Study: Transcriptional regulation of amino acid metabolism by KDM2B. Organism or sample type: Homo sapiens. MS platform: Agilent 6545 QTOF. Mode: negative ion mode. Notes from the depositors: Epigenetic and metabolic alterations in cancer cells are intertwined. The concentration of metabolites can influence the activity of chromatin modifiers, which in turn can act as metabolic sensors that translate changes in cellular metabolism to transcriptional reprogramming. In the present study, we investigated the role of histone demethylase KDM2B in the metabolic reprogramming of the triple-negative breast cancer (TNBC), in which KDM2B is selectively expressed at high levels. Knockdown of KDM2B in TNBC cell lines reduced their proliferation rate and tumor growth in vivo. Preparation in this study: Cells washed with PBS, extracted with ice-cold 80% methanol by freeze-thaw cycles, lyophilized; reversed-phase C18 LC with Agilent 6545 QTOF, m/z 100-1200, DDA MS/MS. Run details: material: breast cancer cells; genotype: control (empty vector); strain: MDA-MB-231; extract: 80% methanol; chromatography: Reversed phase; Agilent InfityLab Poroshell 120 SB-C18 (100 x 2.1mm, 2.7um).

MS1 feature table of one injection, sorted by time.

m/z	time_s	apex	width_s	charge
729.0183	912	4.5e4	34	-
673.0313	912	4.5e4	23	-
445.0109	912	4.4e4	31	-
661.0700	912	4.2e4	3	-
443.0142	912	4.0e4	23	-
553.1299	912	3.8e4	4	-
347.0531	912	3.8e4	6	-
649.0107	912	3.8e4	15	-
643.0209	912	3.7e4	3	-
498.2906	912	1.5e5	5	1
495.0073	912	5.6e4	11	-
611.0149	912	5.2e4	5	-
638.1579	912	5.1e4	2	-
475.0010	912	5.0e4	14	-
751.0184	912	4.2e4	47	-
627.0478	912	3.9e4	3	-
595.0192	913	3.9e4	4	-
269.1309	913	2.6e5	7	1
617.0031	913	5.5e4	7	-
501.0365	913	5.1e4	12	-
545.0236	913	5.0e4	5	-
497.0057	913	4.9e4	11	-
657.0593	913	3.9e4	8	-
540.9914	914	6.1e4	6	-
331.2487	914	4.1e4	9	-
515.0140	915	6.0e4	22	-
543.0077	915	5.2e4	34	-
381.0186	915	4.9e4	57	-
589.0123	915	4.7e4	10	-
511.0018	915	4.6e4	25	-
499.0017	915	4.6e4	13	-
495.0274	915	3.8e4	6	-
563.0139	915	5.6e4	4	-
593.0254	915	4.6e4	8	-
377.0049	915	3.8e4	13	-
311.2232	917	9.9e4	10	1
283.1915	917	7.6e4	6	-
557.0241	917	4.4e4	5	-
643.0412	917	4.1e4	12	-
340.1874	917	7.4e4	4	-
